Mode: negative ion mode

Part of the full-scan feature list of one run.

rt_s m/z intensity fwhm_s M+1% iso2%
63 491.992 3.1e1 6 - -
63 549.047 1.6e1 4 - -
63 712.795 1.1e1 8 - -
63 189.006 8.7e0 4 - -
64 168.890 2.0e1 6 - -
64 116.928 1.7e1 5 - -
64 945.110 1.4e1 3 - -
64 284.891 8.1e0 6 - -
64 286.803 3.1e1 9 - -
64 383.774 2.0e1 5 - -
64 384.769 1.9e1 7 - -
64 528.036 7.2e0 4 - -
64 151.889 7.1e0 5 - -
65 137.010 3.6e1 14 - -
65 399.933 1.0e1 5 - -
65 952.966 5.1e0 4 - -
65 323.896 2.0e1 5 - -
65 116.931 1.5e1 10 - -
65 145.061 1.0e1 5 - -
66 129.016 1.6e1 6 - -
66 620.016 1.3e1 6 - -
66 103.919 9.1e0 4 - -
66 783.941 8.1e0 5 - -
66 437.043 8.1e0 5 - -
66 101.024 5.1e0 4 - -
67 560.012 2.2e1 8 - -
67 659.869 2.1e1 4 - -
68 152.898 2.3e1 12 - -
69 504.168 2.7e1 5 - -
69 142.996 2.4e1 5 - -
69 259.017 1.8e1 9 - -
69 561.931 1.5e1 4 - -
69 431.848 5.1e0 5 - -
69 134.916 7.1e0 4 - -
70 817.029 1.8e1 7 - -
70 132.867 6.1e0 4 - -
71 112.989 1.1e1 7 - -
71 554.918 1.0e1 5 - -
71 674.847 7.1e0 5 - -
71 247.840 2.1e1 3 - -
71 145.014 1.0e1 4 - -
72 248.856 1.7e1 6 - -
72 494.921 8.1e0 8 - -
72 210.090 1.4e1 4 - -
72 332.013 1.3e1 4 - -
72 576.858 1.0e1 4 - -
73 733.069 2.9e1 3 - -
73 173.014 9.4e0 5 - -
73 143.047 2.3e1 5 - -
73 112.986 1.8e1 2 - -
73 116.926 1.5e1 11 - -
74 137.007 3.7e1 9 - -
74 333.054 9.1e0 5 - -
74 167.041 6.1e0 5 - -
75 950.949 6.1e0 6 - -
75 819.047 4.1e0 4 - -
75 643.162 2.6e1 3 - -
75 159.887 6.5e0 4 - -
75 102.949 6.3e0 3 - -
76 160.011 1.4e1 5 - -
76 167.878 7.1e0 4 - -
76 168.889 6.1e0 4 - -
76 489.964 4.1e0 3 - -
77 128.034 2.0e1 9 - -
77 667.082 8.1e0 5 - -
77 588.992 4.1e0 3 - -
78 424.017 1.1e1 3 - -
78 429.996 5.1e0 5 - -
79 308.076 2.1e1 10 - -
79 163.062 1.4e1 3 - -
79 509.955 8.1e0 5 - -
79 103.921 4.3e0 6 - -
79 771.030 1.7e1 3 - -
79 461.967 9.1e0 4 - -
79 470.002 4.1e0 4 - -
80 524.949 1.6e1 6 - -
80 160.008 1.3e1 5 - -
80 307.081 2.9e1 5 - -
80 467.991 1.9e1 3 - -
81 819.039 2.7e1 4 - -
81 801.050 1.5e1 6 - -
81 115.006 8.3e0 4 - -
82 142.999 1.0e1 3 - -
82 538.914 2.7e1 6 - -
82 290.979 1.4e1 4 - -
82 167.880 1.0e1 3 - -
83 769.051 1.9e1 4 - -
83 620.001 1.2e1 3 - -
83 274.992 2.9e1 4 - -
83 315.002 1.4e1 2 - -
84 756.999 2.2e1 5 - -
84 152.892 1.9e1 4 - -
84 247.845 1.2e1 5 - -
84 344.890 9.1e0 5 - -
85 493.944 2.5e1 8 - -
85 273.095 2.4e1 6 - -
85 466.046 1.7e1 7 - -
86 705.056 3.7e1 5 - -
86 259.013 3.2e1 9 - -
86 764.041 2.9e1 5 - -
86 743.995 8.1e0 4 - -
86 831.961 5.1e0 5 - -
87 404.044 2.2e1 4 - -
87 328.053 1.7e1 6 - -
87 554.923 1.7e1 10 - -
87 747.059 1.6e1 4 - -
87 494.909 1.4e1 4 - -
87 670.061 1.0e1 2 - -
87 1192.071 6.1e0 4 - -
88 719.059 2.2e1 5 - -
88 753.044 1.4e1 4 - -
88 488.967 1.1e1 6 - -
88 153.066 9.0e0 4 - -
88 144.046 8.7e0 4 - -
88 1055.146 4.0e1 5 68 -
88 1086.166 3.2e1 3 - -
88 750.031 2.6e1 6 - -
88 486.958 2.4e1 3 - -
88 611.150 1.6e1 4 - -
88 1029.103 7.1e0 5 - -
89 160.006 4.1e1 5 - -
89 771.031 2.4e1 7 - -
89 765.042 2.0e1 6 - -
89 689.066 1.5e1 5 - -
89 135.056 1.3e1 4 - -
89 635.115 7.1e0 4 - -
89 315.003 2.4e1 4 - -
89 495.912 9.1e0 5 - -
90 787.027 4.1e1 4 - -
90 332.011 3.0e1 6 - -
90 354.063 2.5e1 3 - -
90 230.957 1.6e1 7 - -
90 389.851 1.5e1 3 - -
90 211.094 9.1e0 5 - -
90 1058.126 8.1e0 6 - -
90 242.076 7.2e0 9 - -
91 969.174 2.3e1 6 - -
91 226.885 1.3e1 5 - -
91 145.057 1.3e1 8 - -
91 716.039 8.1e0 6 - -
91 867.962 5.1e0 3 - -
91 160.002 1.6e1 4 - -
91 183.019 1.6e1 5 - -
91 142.999 9.9e0 4 - -
92 538.920 3.1e1 3 - -
92 135.967 2.5e1 9 - -
92 412.917 5.1e0 3 - -
92 1052.130 2.1e1 5 - -
92 1053.146 1.8e1 3 - -
92 389.714 1.2e1 4 - -
93 662.098 1.9e1 5 - -
93 1023.121 1.1e1 5 - -
93 827.970 5.4e0 5 - -
93 259.017 3.9e1 4 - -
93 592.964 1.1e1 7 - -
94 565.050 3.7e1 13 - -
94 226.880 1.5e1 3 - -
94 779.067 1.0e1 4 - -
94 152.893 2.4e1 4 - -
94 1021.134 1.6e1 4 - -
95 111.008 1.2e1 8 - -
95 247.842 2.7e1 4 - -
95 410.934 1.2e1 4 - -
96 168.889 9.1e0 2 - -
96 103.918 1.2e1 3 - -
97 486.957 3.5e1 6 - -
97 116.930 2.2e1 6 - -
97 357.796 8.7e0 4 - -
97 227.012 8.1e0 5 - -
97 486.948 3.5e1 5 - -
97 833.022 1.6e1 6 - -
97 343.902 1.2e1 5 - -
98 456.948 3.5e1 7 - -
98 756.999 2.3e1 5 - -
98 160.898 7.1e0 4 - -
98 771.940 6.1e0 6 - -
98 863.042 2.2e1 8 - -
98 195.035 2.1e1 4 - -
98 168.885 1.0e1 5 - -
98 229.022 9.7e0 6 - -
98 620.026 9.1e0 7 - -
99 372.041 1.3e1 6 - -
99 308.081 1.2e1 3 - -
99 128.031 3.0e1 10 - -
100 594.932 1.0e1 4 - -
100 225.982 8.4e0 4 - -
100 838.978 8.1e0 5 - -
100 1212.001 6.2e0 3 - -
101 515.948 3.2e1 4 - -
101 445.947 1.7e1 6 - -
101 386.023 1.1e1 5 - -
101 196.960 2.9e1 4 - -
101 788.017 2.2e1 10 - -
101 511.986 2.1e1 5 - -
101 410.941 1.5e1 5 - -
101 116.015 1.2e1 3 - -
102 757.012 2.9e1 3 - -
102 1192.046 2.7e1 4 - -
102 517.910 6.1e0 4 - -
103 266.891 3.8e1 7 - -
103 375.933 1.2e1 4 - -
103 469.001 1.2e1 5 - -
103 183.857 9.1e0 9 - -
103 1212.020 6.1e0 3 - -
103 1164.018 5.1e0 3 - -
104 611.133 2.9e1 5 - -
104 146.027 2.8e1 10 - -
104 362.936 2.6e1 5 - -
104 747.072 2.4e1 6 - -
104 1193.017 1.8e1 3 - -
104 389.280 1.1e1 4 - -
104 265.895 8.6e0 6 - -
104 162.891 6.1e0 7 - -
104 929.950 6.1e0 4 - -
104 1222.038 3.1e1 4 - -
104 748.058 1.3e1 3 - -
104 540.909 9.1e0 4 - -
105 819.025 2.7e1 7 - -
105 913.255 2.6e1 4 - -
105 697.123 1.7e1 4 - -
105 900.971 9.1e0 4 - -
105 667.939 6.1e0 4 - -
105 487.944 1.8e1 4 - -
105 183.013 1.2e1 5 - -
106 115.004 1.6e1 5 - -
106 344.908 9.1e0 4 - -
106 116.925 1.5e1 5 - -
107 356.133 2.3e1 3 - -
107 102.949 1.1e1 11 - -
108 102.058 3.0e0 6 - -
108 183.019 1.4e1 3 - -
109 103.921 9.2e0 7 - -
110 312.112 3.2e1 3 - -
110 455.139 4.5e0 4 - -
110 101.021 4.1e0 4 - -
111 120.995 1.0e1 3 - -
112 308.011 2.2e1 3 - -
113 306.074 3.2e1 5 - -
113 306.079 3.2e1 8 - -
113 635.096 2.1e1 5 - -
113 791.230 1.0e1 6 - -
113 662.080 6.4e0 3 - -
114 150.042 2.3e1 3 - -
114 667.056 2.1e1 3 - -
114 163.034 1.9e1 4 - -
114 649.093 3.8e1 5 - -
114 117.018 1.9e1 3 - -
114 862.160 1.3e1 3 - -
114 677.194 1.0e1 4 - -
114 159.891 5.1e0 4 - -
115 669.192 1.0e1 3 - -
115 413.127 6.1e0 3 - -
115 663.059 6.1e0 4 - -
115 719.223 1.3e1 4 - -
116 1241.414 1.2e1 5 - -
117 685.152 7.1e0 3 - -
118 306.069 1.4e1 4 - -
118 620.012 9.7e0 5 - -
118 100.932 5.1e0 8 - -
118 162.980 4.1e0 8 - -
119 130.086 3.3e1 3 - -
119 260.021 1.9e1 3 - -
119 102.948 1.4e1 4 - -
120 1007.272 1.5e1 6 - -
120 102.945 1.3e1 6 - -
121 161.045 1.5e1 7 - -
121 1160.856 7.6e0 4 - -
121 160.894 5.1e0 6 - -
122 132.867 8.1e0 5 - -
122 114.055 2.2e1 3 - -
123 133.051 2.0e1 2 - -
123 582.149 9.1e0 5 - -
123 186.025 8.1e0 4 - -
123 178.977 5.1e0 5 - -
124 103.922 9.1e0 8 - -
125 116.929 1.5e1 22 - -
126 134.860 6.1e0 8 - -
127 146.937 9.1e0 5 - -
127 1232.349 6.1e0 7 - -
127 344.089 3.0e0 3 - -
127 102.949 1.6e1 6 - -
128 612.139 1.6e1 7 - -
128 117.925 3.0e0 4 - -
128 146.963 3.0e0 5 - -
129 183.012 1.9e1 10 - -
129 1007.323 3.0e0 4 - -
129 217.859 6.1e0 5 - -
129 1079.783 4.1e0 2 - -
129 453.010 3.0e0 3 - -
130 329.089 9.1e0 5 - -
130 516.148 2.0e0 3 - -
130 454.031 2.0e0 5 - -
130 535.075 5.1e0 4 - -
131 1691.557 5.1e0 8 - -
131 452.038 1.5e1 5 - -
131 445.990 3.0e0 4 - -
132 350.038 3.0e0 7 - -
134 500.135 3.8e1 4 - -
135 388.042 3.4e1 7 - -
135 635.949 3.9e1 5 - -
136 616.060 2.5e1 3 - -
136 418.048 2.5e1 4 - -
136 750.090 2.5e1 3 - -
136 566.071 4.0e1 5 - -
136 276.988 3.7e1 5 - -
136 1038.177 3.6e1 2 - -
136 1122.133 3.3e1 3 - -
136 292.980 2.9e1 3 - -
136 583.038 2.7e1 3 - -
136 843.066 2.1e1 3 - -
136 1597.120 1.9e1 4 - -
136 101.023 1.8e1 5 - -
136 764.106 1.5e1 3 - -
136 119.034 1.5e1 5 - -
137 794.005 3.5e1 5 - -
137 145.052 3.2e1 5 - -
137 1548.142 3.1e1 4 - -
137 1163.169 3.0e1 4 - -
137 178.984 2.9e1 5 - -
137 163.062 2.7e1 5 - -
137 191.997 2.7e1 4 - -
137 373.663 2.5e1 4 - -
137 404.018 2.3e1 3 - -
137 408.034 2.2e1 5 - -
137 1292.263 1.0e1 4 - -
138 145.048 3.4e1 4 - -
138 1254.029 3.1e1 6 - -
138 620.888 2.6e1 5 - -
138 406.044 2.1e1 6 - -
138 899.973 1.5e1 5 - -
138 787.048 3.5e1 3 - -
138 346.816 2.1e1 3 - -
138 840.007 2.1e1 4 - -
139 772.044 2.7e1 4 - -
139 168.889 2.1e1 3 - -
139 622.900 1.7e1 3 - -
139 807.006 1.5e1 5 - -
139 804.007 1.5e1 5 - -
139 868.915 1.2e1 3 - -
140 414.014 3.0e1 3 - -
140 589.025 2.2e1 4 - -
140 226.877 1.8e1 4 - -
141 152.895 2.6e1 4 - -
141 424.955 1.7e1 4 - -
142 103.923 9.8e0 4 - -
142 306.068 9.6e0 4 - -
142 419.091 8.1e0 3 - -
143 611.147 1.9e1 5 - -
143 468.057 1.3e1 3 - -
143 230.844 4.1e0 4 - -
144 163.037 3.9e1 3 - -
144 206.978 1.0e1 3 - -
145 565.041 1.3e1 5 - -
145 536.105 4.1e1 5 - -
146 116.929 2.0e1 7 - -
147 611.137 2.8e1 3 - -
147 537.116 1.4e1 4 - -
147 162.046 4.1e0 4 - -
148 358.988 8.9e0 5 - -
148 159.019 4.1e0 4 - -
148 388.026 2.6e1 6 - -
148 113.027 6.1e0 4 - -
148 501.902 5.0e0 3 - -
149 471.957 6.1e0 4 - -
149 102.950 1.6e1 4 - -
149 129.926 3.0e0 3 - -
150 183.013 1.7e1 6 - -
150 146.938 9.1e0 3 - -
151 152.902 1.5e1 4 - -
151 146.945 8.2e0 6 - -
151 468.050 5.1e0 4 - -
152 611.142 2.1e1 3 - -
152 162.892 8.1e0 3 - -
152 134.864 7.1e0 5 - -
153 174.874 4.1e0 6 - -
154 341.092 2.3e1 2 - -
154 134.986 7.5e0 8 - -
154 534.089 2.2e1 4 - -
154 508.076 1.9e1 3 - -
154 162.888 5.1e0 4 - -
155 527.021 8.1e0 5 - -
155 424.030 3.4e1 5 - -
155 114.051 7.8e0 4 - -
156 118.995 5.1e0 8 - -
158 146.941 1.0e1 5 - -
158 178.978 4.8e0 4 - -
159 114.056 3.2e1 3 - -
159 156.063 1.9e1 5 - -
159 459.997 4.0e1 4 - -
159 412.991 1.0e1 3 - -
160 153.021 3.5e1 3 - -
160 463.974 1.3e1 3 - -
160 225.094 1.1e1 3 - -
160 165.018 6.6e0 5 - -
160 403.052 2.2e1 3 - -
160 611.131 1.9e1 5 - -
160 473.981 7.2e0 3 - -
160 101.024 6.1e0 3 - -
161 176.075 1.8e1 3 - -
161 183.010 1.3e1 6 - -
